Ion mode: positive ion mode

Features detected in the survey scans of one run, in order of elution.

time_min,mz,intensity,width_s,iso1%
25.34,217.180,3.9e5,41,-
25.34,200.996,3.6e5,35,-
25.34,196.017,3.6e5,44,-
25.34,173.030,3.5e5,38,-
25.34,272.258,3.1e5,31,-
25.34,293.175,3.0e5,19,-
25.34,241.884,2.6e5,28,-
25.34,198.017,2.1e5,13,-
25.34,478.329,2.1e5,38,-
25.34,232.967,1.9e5,22,-
25.39,448.350,9.8e5,264,-
25.39,304.891,5.5e5,22,-
25.39,158.961,5.2e5,19,-
25.39,309.131,5.2e5,19,-
25.39,199.169,4.4e5,31,-
25.39,549.235,4.4e5,13,-
25.39,195.993,4.3e5,72,-
25.39,241.222,3.4e5,72,-
25.39,167.013,3.0e5,22,-
25.39,199.975,2.7e5,35,-
25.39,440.358,2.1e5,22,-
25.45,325.937,5.5e5,47,-
25.45,331.885,2.8e5,91,-
25.45,298.274,2.6e5,22,-
25.50,227.200,1.1e6,22,-
25.50,149.023,1.7e5,19,-
25.55,139.579,1.2e6,19,-
25.55,236.939,1.0e6,41,-
25.55,154.990,6.5e5,25,-
25.55,379.084,6.2e5,19,-
25.55,381.246,5.1e5,19,-
25.55,209.088,2.1e5,16,-
25.60,145.299,1.2e6,13,-
25.60,273.185,6.2e5,16,-
25.60,172.977,3.9e5,60,-
25.60,303.884,3.9e5,16,-
25.60,200.083,2.8e5,19,-
25.60,139.988,2.3e5,28,-
25.66,384.238,4.8e5,19,-
25.66,241.216,4.8e5,35,-
25.66,224.186,4.7e5,16,-
25.66,366.227,4.6e5,19,-
25.66,324.217,4.5e5,25,-
25.66,209.070,4.4e5,22,-
25.66,358.201,4.1e5,16,-
25.66,140.081,3.8e5,16,-
25.66,280.157,3.7e5,16,-
25.66,310.200,3.5e5,25,-
25.66,205.085,3.4e5,16,-
25.66,318.118,3.1e5,19,-
25.71,208.069,1.1e6,16,-
25.71,279.155,1.0e6,19,-
25.71,580.296,9.6e5,19,-
25.71,279.154,9.1e5,22,-
25.71,190.050,6.9e5,16,-
25.71,301.136,6.1e5,16,-
25.71,149.023,5.5e5,19,-
25.71,395.128,5.4e5,22,-
25.71,220.596,4.6e5,19,-
25.71,337.212,4.4e5,31,-
25.71,422.111,4.4e5,16,-
25.71,158.961,4.0e5,31,-
25.71,230.581,3.1e5,16,-
25.71,149.023,3.1e5,16,-
25.71,420.088,1.9e5,28,-
25.71,207.571,1.9e5,19,-
25.71,209.658,1.5e5,22,-
25.76,229.583,9.0e5,19,32
25.76,214.090,4.6e5,31,-
25.76,173.030,2.7e5,44,-
25.81,145.298,1.3e6,38,-
25.81,304.175,5.9e5,28,-
25.81,304.891,5.4e5,69,-
25.81,286.906,5.2e5,57,-
25.81,207.159,4.5e5,19,-
25.81,217.003,4.4e5,38,-
25.87,169.977,1.1e6,28,-
25.87,154.990,6.0e5,54,-
25.87,139.988,5.0e5,28,-
25.87,204.967,3.6e5,16,-
25.87,200.996,3.5e5,13,-
25.87,293.175,2.5e5,31,-
25.87,253.216,2.3e5,60,-
25.87,168.980,1.7e5,66,-
25.87,180.990,1.6e5,28,-
25.92,297.082,9.9e5,13,-
25.92,255.232,5.6e5,63,-
25.92,303.884,5.2e5,50,-
25.92,223.064,4.0e5,19,-
25.92,181.014,4.0e5,31,-
25.92,259.190,3.6e5,104,-
25.92,217.998,3.0e5,28,-
25.92,321.894,2.9e5,31,-
25.92,199.975,2.7e5,50,-
25.92,350.181,2.7e5,25,-
25.97,145.297,1.1e6,19,-
25.97,285.206,1.0e6,13,-
25.97,284.911,7.3e5,22,-
25.97,317.241,3.9e5,31,-
25.97,247.658,3.9e5,19,-
25.97,228.007,3.7e5,66,-
25.97,141.983,2.1e5,44,-
26.02,241.216,9.0e5,19,-
26.02,239.225,8.2e5,38,-
26.02,309.131,6.3e5,57,-
26.02,766.532,5.0e5,22,-
26.02,156.990,2.8e5,60,-
26.02,185.989,1.6e5,31,-
26.08,213.185,9.9e5,16,-
26.08,306.892,5.7e5,66,-
26.08,245.993,5.3e5,31,-
26.08,200.996,4.9e5,16,-
26.08,196.017,4.5e5,28,-
26.08,255.195,3.3e5,13,-
26.08,228.986,3.2e5,16,-
26.08,436.283,3.0e5,13,-
26.13,722.505,5.8e5,16,-
26.13,304.175,5.6e5,186,-
26.13,204.967,4.0e5,35,-
26.13,241.222,3.8e5,44,-
26.13,224.012,3.6e5,76,-
26.13,293.175,2.7e5,16,-
26.13,421.322,2.1e5,76,-
26.13,113.992,1.8e5,76,-
26.18,169.977,1.1e6,35,-
26.18,237.185,1.0e6,22,24
26.18,189.980,2.4e5,79,-
26.18,188.054,2.1e5,22,-
26.18,200.991,2.1e5,19,-
26.18,285.911,1.9e5,22,-
26.18,215.164,1.6e5,41,-
26.18,251.164,1.5e5,19,-
26.18,244.191,1.4e5,19,-
26.23,266.244,1.3e6,16,-
26.23,236.939,9.9e5,19,-
26.23,224.186,6.3e5,44,-
26.23,225.185,5.2e5,19,-
26.23,156.991,4.6e5,35,-
26.23,199.169,4.5e5,50,-
26.23,251.185,3.9e5,132,-
26.23,198.017,3.4e5,53,-
26.23,184.961,3.1e5,50,-
26.23,225.987,2.9e5,110,-
26.23,300.217,2.7e5,35,-
26.29,214.090,4.7e5,35,-
26.29,273.167,4.6e5,44,-
26.29,229.141,3.6e5,104,-
26.29,436.283,3.5e5,41,-
26.29,223.096,3.3e5,63,-
26.29,308.887,2.8e5,31,-
26.29,281.913,2.8e5,47,-
26.29,239.162,2.3e5,38,-
26.29,291.264,2.0e5,41,-
26.29,243.002,1.9e5,16,-
26.29,242.211,1.8e5,16,-
26.29,182.190,1.7e5,66,-
26.29,412.327,1.6e5,35,-
26.34,214.003,1.1e6,35,-
26.34,181.014,5.2e5,22,-
26.34,139.988,4.1e5,28,-
26.34,203.971,3.1e5,132,-
26.34,241.105,2.4e5,79,-
26.34,262.988,2.3e5,44,-
26.34,227.144,2.2e5,25,-
26.34,281.247,1.7e5,28,-
26.39,226.012,6.5e5,50,-
26.39,172.977,5.2e5,38,-
26.39,325.937,5.1e5,57,-
26.39,300.144,2.3e5,85,-
26.39,306.264,2.2e5,22,-
26.39,209.661,2.2e5,129,-
26.39,313.274,2.0e5,31,-
26.39,181.988,1.9e5,25,-
26.39,305.179,1.8e5,19,-
26.44,368.425,6.3e5,19,-
26.44,266.938,5.5e5,82,-
26.44,156.990,3.6e5,63,-
26.44,228.986,3.2e5,38,-
26.44,196.017,3.0e5,47,-
26.44,272.258,2.9e5,104,-
26.44,167.013,2.3e5,57,-
26.50,207.159,5.6e5,60,-
26.50,217.998,3.6e5,53,-
26.50,158.986,2.9e5,35,-
26.50,186.058,2.7e5,79,-
26.55,349.179,1.1e6,101,19
26.55,458.348,1.1e6,19,22
26.55,473.226,1.0e6,91,-
26.55,284.911,9.1e5,38,-
26.55,236.939,8.5e5,31,-
26.55,224.186,6.6e5,85,-
26.55,227.201,5.3e5,25,-
26.55,514.252,3.7e5,129,-
26.55,149.023,2.0e5,47,-
26.55,168.980,1.8e5,44,-
26.60,414.321,5.6e5,22,-
26.60,370.295,5.2e5,19,-
26.60,217.180,3.8e5,50,-
26.60,204.967,3.5e5,57,-
26.60,202.996,3.2e5,31,-
26.60,419.277,2.7e5,16,-
26.60,435.251,2.6e5,123,-
26.60,350.326,2.2e5,25,-
26.65,239.143,1.0e6,22,-
26.65,354.285,8.8e5,161,-
26.65,201.976,5.7e5,44,-
26.65,273.167,5.4e5,72,-
26.65,200.996,4.1e5,44,-
26.65,403.248,4.0e5,25,-
26.65,214.089,3.7e5,22,-
26.65,183.010,2.3e5,88,-
26.65,223.096,2.2e5,22,-
26.65,314.269,1.9e5,47,-
26.65,398.762,1.8e5,16,-
26.71,438.379,1.2e6,19,-
26.71,186.981,7.9e5,88,-
26.71,240.146,5.5e5,13,-
26.71,139.988,5.4e5,22,-
26.71,326.269,4.9e5,16,-
26.71,244.023,3.1e5,135,-
26.76,382.155,8.0e5,13,-
26.76,341.128,7.6e5,13,-
26.76,247.658,4.8e5,57,-
26.76,331.209,3.1e5,72,-
26.76,158.961,3.0e5,41,-
26.76,181.988,2.4e5,132,-
26.76,432.280,2.1e5,25,-
26.76,286.238,1.8e5,50,-
26.81,182.984,8.3e5,13,-
26.81,254.949,3.6e5,98,-
26.81,237.185,3.5e5,72,-
26.81,245.993,3.4e5,57,-
26.81,304.892,3.0e5,69,-
26.81,173.030,2.7e5,31,-
26.81,215.125,1.9e5,22,-
26.86,239.225,9.2e5,60,-
26.86,328.285,5.0e5,38,-
26.86,195.993,3.7e5,28,-
26.86,436.284,2.4e5,19,-
26.86,185.023,1.7e5,41,-
26.92,145.292,1.3e6,22,-
26.92,391.284,9.4e5,94,-
26.92,253.159,6.5e5,13,-
26.92,247.658,4.9e5,47,-
26.92,181.014,4.2e5,38,-
26.92,156.991,3.6e5,44,-
26.92,388.254,1.9e5,35,-
26.92,316.914,1.8e5,25,-
26.92,163.060,1.7e5,54,-
26.97,184.985,1.0e6,13,-
26.97,145.291,9.1e5,41,-
26.97,214.004,8.4e5,69,-
26.97,491.236,7.1e5,145,-
26.97,465.379,6.0e5,47,-
26.97,214.090,4.7e5,44,-
26.97,480.390,3.1e5,22,-
26.97,394.243,2.7e5,41,-
26.97,478.329,2.7e5,69,-
26.97,243.002,2.2e5,35,-
26.97,253.216,2.2e5,28,-
26.97,419.256,2.2e5,47,-
26.97,141.983,1.9e5,16,-
27.02,199.987,1.3e6,19,-
27.02,283.263,1.1e6,25,24
27.02,349.201,9.2e5,19,-
27.02,169.977,8.2e5,28,-
27.02,207.159,4.9e5,35,-
27.02,271.227,4.7e5,22,-
27.02,228.007,3.5e5,72,-
27.02,380.243,3.0e5,57,-
27.02,258.243,2.3e5,41,-
27.02,209.661,2.2e5,63,-
27.02,204.087,1.8e5,53,-
27.02,139.774,1.4e5,50,-
27.07,470.246,1.2e6,9,-
27.07,284.911,1.1e6,31,-
27.07,309.131,6.7e5,44,-
27.07,277.965,4.0e5,79,-
27.07,200.996,3.6e5,19,-
27.07,454.280,3.6e5,47,-
27.07,258.887,2.7e5,82,-
27.07,223.096,2.5e5,63,-
27.07,308.887,2.4e5,25,-
27.07,199.975,1.9e5,13,-
27.13,255.232,7.6e5,25,-
27.13,198.017,4.8e5,44,-
27.13,172.977,4.2e5,19,-
27.13,256.235,2.8e5,22,-
27.13,269.211,2.6e5,157,-
27.13,223.064,1.9e5,19,-
27.18,600.468,1.2e6,13,-
27.18,242.248,6.2e5,13,-
27.18,154.990,4.6e5,22,-
27.18,217.180,4.2e5,41,-
27.18,306.264,3.7e5,31,-
27.18,158.986,2.6e5,31,-
27.18,309.227,2.5e5,25,-
27.23,199.169,7.6e5,22,-
27.23,310.207,7.2e5,13,-
27.23,432.144,6.5e5,13,-
27.23,145.292,3.5e5,44,-
27.23,202.996,3.0e5,28,-
27.23,241.222,2.9e5,54,-
27.23,173.030,2.3e5,50,-
27.23,228.986,1.9e5,13,-
27.28,152.124,6.5e5,13,-
27.28,304.242,6.1e5,13,-
27.28,374.290,5.3e5,13,-
27.28,346.259,4.9e5,13,-
27.28,227.200,3.3e5,31,-
27.28,287.216,3.1e5,13,-
27.28,332.280,2.4e5,19,-
27.28,500.379,2.2e5,31,-
27.28,314.269,1.6e5,28,-
27.28,206.631,1.5e5,25,-
27.34,241.216,5.6e5,25,-
27.34,236.939,4.8e5,25,-
27.34,167.013,3.2e5,94,-
27.34,790.589,2.9e5,16,-
27.34,228.232,2.5e5,35,-
27.34,215.164,2.2e5,41,-
27.39,266.244,1.2e6,44,-
27.39,738.431,1.0e6,16,-
27.39,186.956,4.9e5,94,-
27.39,239.200,3.4e5,176,-
27.39,196.017,3.4e5,50,-
27.39,293.247,2.9e5,60,-
27.39,200.996,2.4e5,35,-
27.39,181.014,2.1e5,63,-
27.44,330.243,8.1e5,13,-
27.44,239.225,7.5e5,38,-
27.44,226.012,6.8e5,91,-
27.44,248.159,2.4e5,38,-
27.44,267.173,2.3e5,25,-
27.49,465.379,1.2e6,19,-
27.49,746.563,1.0e6,25,-
27.49,182.985,9.6e5,44,-
27.49,429.319,7.8e5,9,-
27.49,169.977,6.9e5,57,-
27.49,328.285,5.4e5,19,-
27.49,318.300,3.6e5,54,-
27.49,172.977,3.1e5,38,-
27.49,139.988,3.0e5,47,-
27.49,436.284,2.8e5,44,-
27.49,254.949,2.4e5,25,-
27.55,377.326,1.3e6,13,-
27.55,186.956,1.1e6,25,-
27.55,473.225,8.5e5,41,-
27.55,154.990,5.0e5,28,-
27.55,760.585,4.6e5,57,-
27.55,201.976,3.5e5,19,-
27.55,199.029,3.2e5,69,-
27.55,440.358,2.4e5,22,-
27.55,158.986,2.1e5,25,-
27.60,363.310,1.0e6,16,-
27.60,227.201,9.6e5,22,-
27.60,319.284,8.6e5,19,-
27.60,244.227,7.6e5,16,-
27.60,223.988,6.0e5,25,-
27.60,385.292,3.9e5,13,-
27.60,202.996,3.9e5,22,-
27.60,286.274,3.5e5,63,-
27.60,217.998,3.3e5,63,-
27.60,167.013,2.9e5,85,-
27.65,275.258,1.3e6,13,-
27.65,292.285,1.3e6,13,-
27.65,299.258,1.2e6,28,23
27.65,482.186,8.0e5,9,-
27.65,441.185,5.9e5,13,-
27.65,341.266,5.0e5,16,-
27.65,297.242,3.9e5,123,-
27.65,279.232,3.3e5,35,-
27.65,388.254,3.0e5,25,-
27.65,355.288,2.3e5,28,-
27.65,286.238,2.2e5,28,-
27.65,256.235,1.6e5,25,-
27.70,563.329,8.3e5,9,-
27.70,563.325,7.9e5,9,-
27.70,576.342,6.9e5,13,-
27.70,247.658,5.6e5,63,-
27.70,269.247,5.0e5,44,-
27.70,158.961,3.4e5,57,-
27.70,220.011,1.9e5,28,-
27.70,228.986,1.8e5,25,-
27.75,145.288,1.2e6,19,-
27.75,523.255,6.8e5,13,-
27.75,333.300,6.0e5,19,-
27.75,241.216,5.8e5,25,-
27.75,156.991,3.1e5,35,-
27.75,209.660,2.4e5,38,-
27.81,531.387,5.0e5,28,-
27.81,553.431,3.9e5,76,-
27.81,186.058,3.8e5,66,-
27.81,196.017,2.8e5,38,-
27.81,492.405,2.5e5,28,-
27.81,188.054,2.2e5,116,-
27.81,217.003,2.1e5,50,-
27.86,184.985,1.1e6,16,-
27.86,474.273,1.1e6,16,-
27.86,186.981,6.6e5,22,-
